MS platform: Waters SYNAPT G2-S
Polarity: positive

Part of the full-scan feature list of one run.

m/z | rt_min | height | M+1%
355.069 | 0.17 | 9.0e2 | -
836.225 | 0.31 | 5.2e2 | -
570.593 | 0.34 | 5.6e2 | 34
780.150 | 0.51 | 8.4e2 | -
429.087 | 0.57 | 5.3e2 | -
299.090 | 0.59 | 2.1e3 | -
283.059 | 0.59 | 1.7e3 | -
423.198 | 0.59 | 1.4e3 | -
233.140 | 0.61 | 2.6e3 | -
259.096 | 0.61 | 1.7e3 | -
218.117 | 0.61 | 1.6e3 | -
158.096 | 0.61 | 1.1e3 | -
253.048 | 0.61 | 7.2e2 | -
139.039 | 0.63 | 2.4e3 | -
212.106 | 0.63 | 1.4e3 | -
181.050 | 0.63 | 7.0e2 | -
570.457 | 0.63 | 5.3e2 | -
149.059 | 0.64 | 2.7e3 | -
105.069 | 0.64 | 2.6e3 | -
160.076 | 0.64 | 2.2e3 | -
152.062 | 0.64 | 2.1e3 | -
119.085 | 0.64 | 2.0e3 | -
153.068 | 0.64 | 1.2e3 | -
125.096 | 0.64 | 9.1e2 | -
168.081 | 0.64 | 8.2e2 | -
197.060 | 0.64 | 7.6e2 | -
272.091 | 0.64 | 6.8e2 | -
151.112 | 0.64 | 6.1e2 | -
146.060 | 0.66 | 2.7e3 | -
204.102 | 0.66 | 2.7e3 | -
133.101 | 0.66 | 1.6e3 | -
162.091 | 0.66 | 1.3e3 | -
181.169 | 0.66 | 1.0e3 | -
147.067 | 0.66 | 9.7e2 | -
197.117 | 0.66 | 8.7e2 | -
165.127 | 0.66 | 7.4e2 | -
263.125 | 0.66 | 7.2e2 | -
179.106 | 0.66 | 6.9e2 | -
109.065 | 0.66 | 6.2e2 | -
155.070 | 0.66 | 6.2e2 | -
347.184 | 0.66 | 6.2e2 | -
139.111 | 0.66 | 5.7e2 | -
147.043 | 0.66 | 5.0e2 | -
459.474 | 0.68 | 2.5e3 | -
124.075 | 0.68 | 2.5e3 | -
267.156 | 0.68 | 2.3e3 | -
159.091 | 0.68 | 2.2e3 | -
265.141 | 0.68 | 2.0e3 | -
232.133 | 0.68 | 2.0e3 | -
136.076 | 0.68 | 1.9e3 | -
179.117 | 0.68 | 1.9e3 | -
158.060 | 0.68 | 1.8e3 | -
249.146 | 0.68 | 1.8e3 | -
173.132 | 0.68 | 1.4e3 | -
167.070 | 0.68 | 1.3e3 | -
237.110 | 0.68 | 1.0e3 | -
207.099 | 0.68 | 7.4e2 | -
221.082 | 0.68 | 7.1e2 | -
213.111 | 0.68 | 6.9e2 | -
130.159 | 0.68 | 6.8e2 | -
208.133 | 0.68 | 6.7e2 | -
193.085 | 0.68 | 6.2e2 | -
223.095 | 0.68 | 6.2e2 | -
149.107 | 0.69 | 2.8e3 | -
187.123 | 0.69 | 2.6e3 | -
228.102 | 0.69 | 2.4e3 | -
211.144 | 0.69 | 2.3e3 | -
245.127 | 0.69 | 1.9e3 | -
449.251 | 0.69 | 1.6e3 | -
287.054 | 0.69 | 1.6e3 | -
365.194 | 0.69 | 6.9e2 | -
193.121 | 0.69 | 6.8e2 | -
202.086 | 0.69 | 5.7e2 | -
189.125 | 0.69 | 5.3e2 | -
133.051 | 0.71 | 2.1e3 | -
353.031 | 0.71 | 2.0e3 | -
196.133 | 0.71 | 1.5e3 | -
214.143 | 0.71 | 1.4e3 | -
133.076 | 0.71 | 9.4e2 | -
225.159 | 0.73 | 1.5e3 | -
196.097 | 0.75 | 2.8e3 | -
165.102 | 0.75 | 2.8e3 | -
193.170 | 0.75 | 2.6e3 | -
199.108 | 0.75 | 2.2e3 | -
150.055 | 0.75 | 1.7e3 | -
148.075 | 0.75 | 1.6e3 | -
175.086 | 0.75 | 1.6e3 | -
259.097 | 0.75 | 1.5e3 | -
197.165 | 0.75 | 1.2e3 | -
237.159 | 0.75 | 1.1e3 | -
215.117 | 0.75 | 1.1e3 | -
297.167 | 0.75 | 6.4e2 | -
196.108 | 0.76 | 1.2e3 | -
281.136 | 0.76 | 9.2e2 | -
243.113 | 0.76 | 8.8e2 | -
279.092 | 0.76 | 8.6e2 | -
230.138 | 0.76 | 7.8e2 | -
295.151 | 0.76 | 5.1e2 | -
195.113 | 0.78 | 2.7e3 | -
183.149 | 0.78 | 2.5e3 | -
125.107 | 0.78 | 2.4e3 | -
170.062 | 0.78 | 2.2e3 | -
124.042 | 0.78 | 2.0e3 | -
313.070 | 0.78 | 2.0e3 | -
151.086 | 0.78 | 1.6e3 | -
239.139 | 0.78 | 1.6e3 | -
311.182 | 0.78 | 1.5e3 | -
188.072 | 0.78 | 1.5e3 | -
201.103 | 0.78 | 1.1e3 | -
164.107 | 0.78 | 1.1e3 | -
163.086 | 0.78 | 9.8e2 | -
283.151 | 0.78 | 9.0e2 | -
208.144 | 0.78 | 7.9e2 | -
269.135 | 0.78 | 6.9e2 | -
348.183 | 0.80 | 2.5e3 | -
207.112 | 0.80 | 2.5e3 | -
223.143 | 0.80 | 1.3e3 | -
221.128 | 0.80 | 1.3e3 | -
222.112 | 0.80 | 1.1e3 | -
120.080 | 0.80 | 9.8e2 | -
165.067 | 0.80 | 7.4e2 | -
128.070 | 0.80 | 7.3e2 | -
186.111 | 0.80 | 6.8e2 | -
179.081 | 0.80 | 5.5e2 | -
233.126 | 0.80 | 5.3e2 | -
195.149 | 0.81 | 2.2e3 | -
208.096 | 0.81 | 2.2e3 | -
227.139 | 0.81 | 1.9e3 | -
210.112 | 0.81 | 1.7e3 | -
126.091 | 0.81 | 1.7e3 | -
206.081 | 0.81 | 1.6e3 | -
169.133 | 0.81 | 1.5e3 | -
169.097 | 0.81 | 1.5e3 | -
154.086 | 0.81 | 1.5e3 | -
152.082 | 0.81 | 1.4e3 | -
181.133 | 0.81 | 1.3e3 | -
252.122 | 0.81 | 1.3e3 | -
225.123 | 0.81 | 1.2e3 | -
205.097 | 0.81 | 1.1e3 | -
170.080 | 0.81 | 9.9e2 | -
168.102 | 0.81 | 9.3e2 | -
184.096 | 0.81 | 8.3e2 | -
210.149 | 0.81 | 7.4e2 | -
114.066 | 0.84 | 2.8e3 | -
297.138 | 0.84 | 2.8e3 | -
150.091 | 0.84 | 2.6e3 | -
175.148 | 0.84 | 2.5e3 | -
205.121 | 0.84 | 2.4e3 | -
137.096 | 0.84 | 2.4e3 | -
153.102 | 0.84 | 2.4e3 | -
176.071 | 0.84 | 2.3e3 | -
149.070 | 0.84 | 2.2e3 | -
149.096 | 0.84 | 2.2e3 | -
133.101 | 0.84 | 2.2e3 | -
132.081 | 0.84 | 2.2e3 | -
145.101 | 0.84 | 2.2e3 | -
216.137 | 0.84 | 2.2e3 | -
194.081 | 0.84 | 2.1e3 | -
209.164 | 0.84 | 2.1e3 | -
130.065 | 0.84 | 2.0e3 | -
251.140 | 0.84 | 2.0e3 | -
238.144 | 0.84 | 2.0e3 | -
105.070 | 0.84 | 2.0e3 | -
194.154 | 0.84 | 1.9e3 | -
181.097 | 0.84 | 1.9e3 | -
303.133 | 0.84 | 1.9e3 | -
165.091 | 0.84 | 1.8e3 | -
109.101 | 0.84 | 1.8e3 | -
193.097 | 0.84 | 1.8e3 | -
236.092 | 0.84 | 1.8e3 | -
224.092 | 0.84 | 1.7e3 | -
238.106 | 0.84 | 1.7e3 | -
135.080 | 0.84 | 1.7e3 | -
229.133 | 0.84 | 1.7e3 | -
125.059 | 0.84 | 1.7e3 | -
191.081 | 0.84 | 1.7e3 | -
167.117 | 0.84 | 1.7e3 | -
119.085 | 0.84 | 1.6e3 | -
155.081 | 0.84 | 1.6e3 | -
185.129 | 0.84 | 1.6e3 | -
224.128 | 0.84 | 1.6e3 | -
213.161 | 0.84 | 1.5e3 | -
223.133 | 0.84 | 1.5e3 | -
251.103 | 0.84 | 1.5e3 | -
147.117 | 0.84 | 1.5e3 | -
274.109 | 0.84 | 1.5e3 | -
187.090 | 0.84 | 1.5e3 | -
225.148 | 0.84 | 1.5e3 | -
131.085 | 0.84 | 1.4e3 | -
240.159 | 0.84 | 1.4e3 | -
159.117 | 0.84 | 1.4e3 | -
250.143 | 0.84 | 1.4e3 | -
226.143 | 0.84 | 1.4e3 | -
135.117 | 0.84 | 1.4e3 | -
204.102 | 0.84 | 1.4e3 | -
240.122 | 0.84 | 1.4e3 | -
193.158 | 0.84 | 1.4e3 | -
167.070 | 0.84 | 1.4e3 | -
173.132 | 0.84 | 1.4e3 | -
194.117 | 0.84 | 1.4e3 | -
